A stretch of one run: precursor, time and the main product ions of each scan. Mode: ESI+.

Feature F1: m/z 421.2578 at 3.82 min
73.0299 3
86.0968 4
130.0862 4
133.0869 4
147.0459 6
166.0480 5
166.0837 4
176.0737 5
180.1041 6
186.0807 4
193.0529 4
201.1200 5
208.0969 4
229.1650 6
238.0889 4
239.0970 4
247.1874 5
252.1641 4
268.1500 4
295.0671 3
305.0732 4
306.1745 4
323.2002 4
371.2281 4
372.2333 4
376.0877 4
384.0644 6
384.9987 4
386.0773 18
387.0695 7
388.0876 6
402.0883 5
404.0854 100
405.0895 25
406.1031 6
406.1378 7

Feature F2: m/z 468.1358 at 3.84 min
84.0817 4
128.0668 4
166.0939 3
180.1021 5
187.0432 3
190.0817 4
211.1109 3
243.0821 3
253.1667 4
288.0796 3
315.0951 3
317.1123 3
328.0743 3
375.1001 3
376.0822 3
384.0811 3
390.1036 3
392.0827 3
402.1003 9
412.0578 9
413.0747 3
414.0990 4
420.1179 4
421.1156 3
429.0889 3
430.0968 80
431.1051 30
432.1117 27
433.1245 4
434.1698 4
448.1091 100
449.1099 32
450.1217 30
451.1381 7
466.1210 27
468.1392 8

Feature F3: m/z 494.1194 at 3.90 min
84.0794 13
98.0598 6
116.0719 6
123.0423 7
133.0631 6
160.0338 6
162.0547 6
164.0308 9
178.0466 14
179.0570 7
180.0705 6
180.1009 13
185.0527 5
186.1158 5
211.1428 7
212.1004 9
213.1006 5
217.1409 7
229.1200 5
262.0744 7
293.1495 7
341.1552 5
398.1294 9
426.1101 7
430.0946 19
431.1060 6
433.1312 5
440.0780 14
444.1106 9
458.0960 99
459.0965 19
474.0984 11
476.1065 100
477.1046 24
478.1031 8
494.1204 30

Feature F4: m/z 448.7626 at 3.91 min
86.0964 8
98.0654 8
129.0527 7
130.1025 7
131.0296 7
136.0408 10
137.1082 10
138.0905 7
147.1142 7
153.0329 8
153.0555 7
154.0538 9
165.0628 11
180.1005 21
187.1057 100
188.1045 9
199.1781 9
200.1464 8
201.1253 14
219.1101 10
228.1335 8
231.1691 8
242.1468 25
267.1233 18
288.1265 11
315.1287 7
358.1120 7
396.1885 18
402.2783 7
409.2771 7
423.0819 8
430.1047 20
431.1010 8
434.1078 7
446.3140 7
447.1751 7

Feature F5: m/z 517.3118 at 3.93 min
84.0814 6
93.0729 4
110.0708 50
111.0754 4
128.0690 4
129.1054 5
130.0485 5
136.0719 5
137.0553 4
156.1361 4
162.0973 5
163.1097 4
180.1075 12
181.0481 4
181.1041 9
183.1495 4
192.1362 6
193.1167 7
199.1852 4
201.1190 4
207.1239 13
208.0948 4
213.1355 13
214.0787 4
225.1319 100
226.1356 18
228.0710 5
261.1245 4
281.1200 5
313.1104 7
355.1300 5
373.1426 4
389.1786 4
484.1030 7
502.1247 4
517.3083 12

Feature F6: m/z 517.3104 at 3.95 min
86.1010 8
94.0645 8
110.0653 9
130.0814 11
135.0794 11
151.0407 12
159.0973 8
167.0333 7
180.1013 25
181.1128 7
184.0921 7
190.1069 9
193.1271 9
198.0525 12
205.1007 7
213.1320 16
214.0814 9
216.1441 8
225.1331 100
226.1362 13
227.0215 7
237.1079 7
237.1302 7
260.1381 11
265.1238 10
266.1211 7
311.1028 7
313.1081 10
333.1813 8
337.1098 9
373.1356 18
466.0872 9
483.0888 11
484.1102 13
501.1000 11
517.3090 27

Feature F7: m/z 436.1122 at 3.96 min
372.0942 7
400.0890 100
401.0920 23
402.0951 3
418.0990 70
419.1025 17
420.1066 2
436.1094 14

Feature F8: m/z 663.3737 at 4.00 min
86.0976 3
109.0646 3
132.0992 4
133.0853 6
137.0726 3
149.0566 3
173.0809 3
178.0500 4
180.0999 11
206.1175 43
210.1162 3
229.1539 5
232.1233 4
233.0916 4
246.1402 5
263.1211 4
277.0752 3
277.1898 25
278.1922 13
287.0663 4
295.0901 6
297.0810 6
304.1192 3
305.1800 13
314.1314 4
345.1765 5
374.1578 4
375.2005 5
416.2511 3
436.1075 6
441.2328 5
460.3102 8
465.6872 3
481.3210 3
660.1489 5
663.3729 100

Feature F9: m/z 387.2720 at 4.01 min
86.0962 3
107.0492 3
121.0619 5
129.0648 3
133.0637 17
133.1051 3
134.0674 3
134.0967 6
141.0606 3
159.1469 4
173.0630 5
178.1197 32
191.0678 38
192.0639 3
205.1301 100
206.1338 14
210.1348 3
214.1220 3
220.1325 4
248.1197 3
263.0800 3
265.0585 6
278.0713 4
279.0735 3
283.0738 3
293.1326 3
305.1256 10
321.1154 7
323.1346 5
339.1391 3
349.1150 56
350.1204 13
353.1463 5
367.1270 30
368.1253 9
368.1998 3

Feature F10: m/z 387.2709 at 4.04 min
88.0453 5
93.0342 5
105.0669 7
107.0468 8
107.0837 5
133.0651 24
139.0411 5
145.0601 6
151.0329 5
153.0428 6
159.0934 10
163.0774 7
171.1179 5
173.0582 17
178.1177 45
179.1218 14
184.0713 5
185.1613 6
191.0690 60
192.0731 10
203.0825 7
205.1324 100
206.1336 17
220.1374 7
229.1321 5
230.1330 5
248.1030 6
261.1352 8
265.0534 5
277.1607 5
293.1297 7
305.1175 5
349.1208 25
350.1279 16
367.1255 16
371.1646 7

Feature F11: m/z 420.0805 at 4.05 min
86.0993 4
91.0587 3
128.1055 4
132.0819 4
133.0675 3
137.0445 3
149.0580 8
159.0888 3
176.1103 5
179.1148 4
180.1029 5
186.1282 4
189.0527 4
197.1012 3
201.1190 4
211.1537 3
212.0578 5
224.0729 3
226.1670 3
233.0703 4
257.1109 3
273.0805 8
273.1201 4
284.0792 3
304.0580 4
313.0602 3
340.0690 11
356.0700 12
358.0881 4
374.0779 5
384.0624 100
385.0632 31
386.0742 13
402.0738 43
403.0724 8
404.0864 12

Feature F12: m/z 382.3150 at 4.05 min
83.0851 3
156.1372 83
157.1434 5
180.0996 11
181.1039 2
183.1085 3
183.1483 100
184.1496 9
229.1330 2
349.1161 4
367.1225 2

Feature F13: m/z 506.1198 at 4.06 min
120.0819 2
147.0741 2
159.0907 4
160.0376 2
178.0518 3
180.1042 5
201.1205 3
206.0783 2
212.1013 3
215.1386 3
229.1503 3
233.0856 2
295.1402 2
305.1784 3
452.0854 40
453.0854 7
454.0908 7
470.0957 86
471.1010 30
472.1065 11
473.1217 2
488.1083 100
489.1100 34
490.1180 9
506.1198 35

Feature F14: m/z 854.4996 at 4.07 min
116.0678 6
133.0556 6
147.0765 6
159.0875 6
171.1114 7
175.0910 6
180.0996 12
227.1017 17
230.0818 6
231.0930 7
246.1399 6
270.1801 51
283.1782 7
300.1552 6
305.1866 11
328.1843 8
340.1910 20
341.1856 8
356.2702 7
381.1726 11
383.2702 19
384.2593 7
455.2169 10
457.2157 6
472.2388 100
473.2478 31
474.2523 7
585.3423 6
612.2783 6
612.3033 7
629.3032 19
641.3542 8
661.4858 7
722.4514 10
808.0085 8
854.5056 24

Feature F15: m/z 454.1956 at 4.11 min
91.0528 8
108.0798 22
120.0793 11
126.0895 9
133.0542 7
150.0900 9
164.0302 8
166.0890 7
168.0997 39
179.0899 7
180.1016 23
186.0869 6
197.1058 9
220.0839 6
253.0928 11
255.1163 7
283.0988 7
285.1182 34
286.1250 13
295.1054 16
300.1025 11
301.0734 6
311.1007 50
312.1068 35
313.1132 100
314.1236 11
329.1096 55
330.1149 75
331.1217 54
400.0539 7
401.0424 8
415.0989 6
418.0621 7
419.0415 6
438.1966 21
439.1913 6

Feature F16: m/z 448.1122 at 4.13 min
86.1009 2
120.0824 3
130.0626 3
134.0989 2
143.1189 3
157.1044 3
160.0397 2
180.1012 5
190.0680 2
223.0963 2
237.0890 3
328.1082 3
368.1004 2
384.0992 11
385.0969 3
386.1083 6
387.1205 2
402.1042 6
412.0878 90
413.0912 26
414.0533 3
414.1062 51
415.1062 6
430.0991 100
431.1023 24
432.1137 42
433.1165 8
446.3195 2
448.1118 18

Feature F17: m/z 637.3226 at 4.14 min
110.0682 7
116.0659 6
123.0434 6
130.0874 9
136.0436 7
159.0880 7
180.1011 34
181.0493 7
206.0835 6
214.1680 7
215.1432 9
221.1258 6
226.1164 7
229.1441 8
257.1304 6
260.1375 7
262.0899 6
285.1971 7
288.0489 6
293.1747 9
330.1201 8
343.1633 33
344.1703 100
345.1778 33
374.1115 7
393.2935 7
433.2615 6
450.1872 7
468.2276 7
469.2548 29
470.2653 8
482.1530 9
511.1664 6
512.2456 11
513.2371 8
637.3313 36

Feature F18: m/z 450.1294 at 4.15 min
109.1009 2
137.0604 2
161.1300 2
180.0998 3
312.1074 2
314.1221 2
330.1132 4
342.1189 2
358.1189 2
368.1093 2
370.1112 3
384.1003 3
386.1062 4
387.1253 3
402.1020 3
412.0893 32
413.0921 12
414.1059 100
415.1060 26
416.1113 5
430.1014 20
431.1023 11
432.1139 94
433.1175 26
434.1192 5
448.1096 8
450.1258 20

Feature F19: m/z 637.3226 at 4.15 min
86.0958 3
87.0801 3
150.0571 3
172.0748 3
180.1016 12
186.1688 3
200.1380 3
203.1207 3
203.1442 3
215.1342 7
227.1642 3
243.0574 3
270.1628 2
276.1235 3
277.1103 2
283.1035 4
303.1756 3
308.0706 3
313.1158 3
330.1753 3
342.2153 3
343.1615 45
344.1718 100
345.1735 26
346.1781 3
408.0894 3
414.1515 3
444.2112 3
456.1635 3
468.2474 4
469.2536 13
470.2559 6
496.1217 3
512.2393 14
513.2361 3
637.3214 29

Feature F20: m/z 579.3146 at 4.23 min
113.0664 3
113.0946 3
121.0973 3
139.0756 4
147.1114 3
150.0857 3
153.1277 3
154.0566 3
166.0495 3
177.1147 3
180.1001 100
181.1046 14
185.0681 3
189.1298 3
195.0767 3
200.1094 3
219.1106 3
221.1400 3
225.1188 15
229.1183 4
243.1400 3
275.1385 8
276.1359 3
278.1286 3
279.1728 3
295.0900 3
305.1832 7
313.1306 3
323.1467 3
325.1569 3
339.1554 4
347.1671 5
348.1732 4
364.1859 3
418.2489 3
540.1013 4

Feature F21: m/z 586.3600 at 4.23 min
113.0616 7
114.0535 7
123.0465 7
133.0852 16
180.1004 30
214.1543 7
229.1101 6
230.1612 7
250.1263 7
265.1622 6
295.0766 7
296.1494 6
305.1817 10
329.1002 7
339.1621 8
347.1827 6
348.9886 6
388.0877 6
404.0828 100
405.0912 19
415.2567 11
420.1135 6
422.0960 88
423.1020 16
434.0923 6
446.1304 6
488.3484 7
494.1691 7
506.3330 7
525.2983 7
567.1532 10
568.1541 9
568.2432 7
568.2772 6
570.1836 8
584.2813 9

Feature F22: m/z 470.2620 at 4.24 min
104.0555 2
110.0691 17
124.0768 3
126.0914 7
127.0917 3
152.1057 2
156.0742 16
159.1113 2
166.0863 14
167.0900 2
178.0478 4
178.0870 3
180.1007 15
194.0779 2
199.1194 2
212.1216 2
223.1501 2
271.1536 2
272.1490 5
285.1571 9
303.1633 4
325.0840 2
344.1690 27
345.1774 100
346.1787 25
404.1239 2
422.2945 3
434.0995 2
435.1576 4
453.1522 2
468.3101 3
470.2631 45

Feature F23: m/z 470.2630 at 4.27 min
110.0718 4
126.0917 7
156.0780 3
166.0863 13
178.0854 4
180.1012 9
194.0799 3
271.1405 3
272.1486 5
285.1604 5
303.1670 2
344.1722 9
345.1790 100
346.1820 20
347.1828 3
470.2640 30

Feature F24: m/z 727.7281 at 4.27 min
86.0851 6
126.0907 6
145.0476 5
170.0498 7
180.0981 20
181.1031 6
181.1219 5
187.1420 100
188.1491 13
189.1554 6
193.0923 5
200.1476 5
203.0731 5
215.1368 79
216.1426 6
229.0919 6
255.1008 7
262.1047 6
289.2165 7
305.1765 5
330.1644 8
331.1610 10
377.1386 8
385.2247 5
391.1865 5
399.1900 7
400.2356 5
421.1416 7
471.3255 5
478.1927 6
488.2394 5
591.2918 8
596.2134 5
689.0785 6
725.2808 6
726.1979 6

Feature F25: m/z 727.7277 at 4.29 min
146.0642 8
154.0476 7
168.1035 11
175.0689 6
180.0991 15
186.1591 7
187.0999 8
187.1428 100
188.1443 12
189.1491 7
190.0930 7
213.1508 7
215.1359 55
216.0966 8
229.1603 7
230.0774 13
255.1019 7
265.1200 9
294.1367 13
330.1135 7
330.1630 18
335.2285 7
400.1063 8
412.1849 8
416.2026 7
417.1063 7
418.1524 7
423.0774 17
424.0806 8
424.2341 7
475.2330 7
492.3658 7
499.2304 7
509.1659 7
543.1485 8
725.3110 10

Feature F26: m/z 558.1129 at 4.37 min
107.0519 6
137.0979 6
149.0912 8
150.0903 7
161.1025 7
168.1021 14
169.0964 6
176.0701 7
180.0998 29
181.1049 8
185.1290 9
199.1494 9
210.0783 6
212.0752 6
216.0986 10
221.1671 7
229.0908 10
250.0706 39
252.1187 6
254.1381 6
263.1399 13
274.0713 7
293.1861 7
303.1649 6
304.1972 6
373.2214 7
432.1582 7
504.0733 22
505.0762 19
520.0729 8
522.0916 95
523.0980 25
524.1050 16
540.0995 100
541.1188 22
558.1139 34

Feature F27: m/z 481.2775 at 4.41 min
107.0859 33
109.1009 35
119.0845 36
135.1153 33
147.1149 41
159.1137 44
161.1293 61
169.0987 38
171.1147 100
173.0935 52
173.1319 52
185.1308 52
187.1093 45
187.1465 65
191.1062 37
195.1158 41
197.1318 60
199.1123 41
201.1235 53
201.1637 43
213.1266 42
215.1801 36
233.1500 58
235.1492 34
241.1558 34
243.1376 60
245.1523 35
257.1500 36
273.1834 45
285.1812 32
309.1819 76
315.2296 67
327.1977 33
339.2307 56
369.1983 38
385.2391 40

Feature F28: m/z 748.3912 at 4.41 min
180.1006 100
181.1036 11
305.1829 12
306.1856 3
444.2109 8
445.2078 2

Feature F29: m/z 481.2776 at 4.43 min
119.0856 55
145.0999 63
157.0999 60
159.1158 68
161.1308 71
171.1165 88
173.1318 100
177.0879 41
183.1153 50
185.1311 43
187.1466 93
197.1314 58
199.1086 45
201.1239 41
213.1268 51
223.1477 52
225.1268 59
227.1404 63
231.1349 45
233.1516 66
237.1620 40
241.1552 62
243.1353 82
245.1506 43
257.1522 42
259.1678 56
273.1808 42
281.1873 45
297.2186 41
309.1825 68
315.2256 99
325.2117 40
327.1923 64
339.2314 42
351.1949 53
385.2348 45

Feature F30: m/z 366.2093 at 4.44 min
108.0826 3
120.0825 2
126.0923 2
134.0963 9
138.0918 4
150.0864 2
162.0910 20
176.1073 2
180.1019 100
181.1060 12
222.1088 5
240.1221 15

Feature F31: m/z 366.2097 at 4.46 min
121.0688 2
126.0916 5
134.0939 10
136.1130 3
138.0884 5
139.0966 2
145.1031 2
162.0890 23
163.0939 4
180.1016 100
181.1058 12
185.1284 2
194.1162 3
222.1103 5
240.1222 8
241.1211 2
255.1313 2
305.1854 4

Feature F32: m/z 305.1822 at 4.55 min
84.9602 5
91.0556 7
106.0638 5
107.0664 6
108.0860 9
109.0851 6
116.0623 5
119.0515 6
120.0793 24
121.0828 16
122.0935 17
124.0742 10
138.0864 10
148.0701 10
158.0335 5
162.0884 6
166.0795 8
172.1157 5
175.1291 6
177.0466 6
180.0996 100
181.1050 9
182.1182 7
220.0639 6
228.0941 6
249.2287 6
255.0862 6

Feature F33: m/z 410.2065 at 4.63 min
105.0420 3
105.0689 3
119.0840 4
133.0800 3
151.0390 3
169.0636 3
171.0742 3
175.0924 2
178.0506 4
182.0988 3
197.0653 3
197.1048 6
212.1240 4
224.1310 2
229.0685 2
236.1004 2
248.1259 2
249.1707 2
263.0784 5
265.0577 9
267.1119 6
268.1173 3
269.1261 3
285.1159 7
286.1302 8
296.0797 3
304.1179 2
328.2269 2
330.0807 3
333.1580 17
345.1691 2
349.1527 7
351.1655 5
374.0732 3
377.1452 100
395.1575 96

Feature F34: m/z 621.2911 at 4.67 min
152.0413 5
165.0469 7
168.1024 4
180.1023 24
182.1249 6
187.1413 5
191.1056 5
196.0609 4
200.1100 4
267.1124 15
268.1158 8
280.2413 4
285.1231 100
286.1296 15
287.1310 6
295.0976 4
303.1730 5
311.0976 15
312.1879 7
315.0889 4
329.1129 50
330.1122 9
331.0766 5
347.1016 5
353.1868 5
355.1733 5
383.1705 5
413.9824 4
418.1091 6
432.1937 11
450.2014 44
494.1912 13
495.1935 5
509.0972 4
619.2805 29
621.2957 11

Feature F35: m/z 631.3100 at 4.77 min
124.0781 5
130.0890 7
134.0656 5
136.0349 8
149.0905 5
154.0480 6
163.0733 6
166.0583 6
167.1040 7
177.0909 5
180.1009 23
181.1025 6
182.0796 7
183.0963 6
188.0895 6
194.1276 6
202.0847 21
204.0599 11
206.0832 7
221.1143 6
262.0746 5
275.1778 6
280.0870 5
295.1335 12
298.0954 27
314.0826 6
325.1419 17
325.1720 9
326.1570 9
329.1482 100
330.1470 24
333.1364 8
382.1689 5
404.1628 5
532.3792 5
631.3160 10

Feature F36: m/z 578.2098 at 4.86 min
138.0654 3
147.1153 3
153.0433 4
160.0736 4
168.1030 5
180.0986 8
196.0441 3
210.1101 3
218.1280 3
223.0796 3
260.1466 3
261.1045 5
271.0386 3
287.0615 4
293.1360 3
293.1915 3
300.1590 3
339.1451 3
343.1617 4
345.1324 3
389.1104 7
407.1229 4
425.1290 3
426.1077 3
435.1120 60
436.1217 15
453.1257 100
454.1295 32
455.1246 5
519.1826 3
522.0852 3
540.1750 6
541.2449 4
544.3135 3
560.3611 3
578.2050 14

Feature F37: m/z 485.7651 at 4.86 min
126.0927 9
150.0889 13
168.1008 100
180.1008 83
181.1051 8
182.1050 3
187.1229 3
189.1442 3
190.1402 4
193.0534 3
209.1273 9
221.1251 4
233.1251 5
233.1648 5
261.1096 5
271.2011 4
273.1687 4
275.1740 16
276.1749 6
293.1823 56
294.1895 11
295.2363 3
305.1886 7
325.2043 3
326.1897 5
327.1902 5
344.1822 3
355.1933 3
388.2206 19
390.2276 4
397.3065 5
400.2208 19
401.2204 10
402.2271 4
468.3063 3
479.2902 3

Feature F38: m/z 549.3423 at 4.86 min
123.0391 2
133.0615 2
166.0872 2
180.0994 5
258.1692 2
261.1089 3
285.1512 2
299.1732 50
300.1797 100
301.1812 10
302.1887 3
424.2584 8
425.2625 15
426.2625 4
427.2744 2
549.3444 15

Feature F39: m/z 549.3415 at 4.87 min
129.1024 3
172.1134 2
180.0984 4
261.1060 4
287.1992 2
299.1743 55
300.1824 100
301.1855 20
352.2368 2
424.2606 6
425.2629 17
426.2728 5
547.3549 4
549.3464 18

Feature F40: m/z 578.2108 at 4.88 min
138.1086 3
143.0377 4
154.0559 5
160.0741 5
167.0892 3
173.1296 3
180.0951 7
190.0571 3
192.0686 3
194.0945 5
224.0943 4
242.0461 3
259.1501 4
261.1099 11
262.1128 3
268.0967 4
288.0409 3
302.0410 4
317.1140 3
328.1905 3
329.1147 3
407.1231 11
417.1022 8
435.1158 56
436.1207 16
437.1231 10
453.1312 100
454.1320 25
455.1412 8
486.2783 3
525.3080 3
540.1777 3
558.1888 3
560.0569 3
576.2791 5
578.2102 5

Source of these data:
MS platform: maXis
Study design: Fecal sample LC-MS/MS data from patients with varying inflammatory bowel disease severity.
Run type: blank
Data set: IBD Severity
Repository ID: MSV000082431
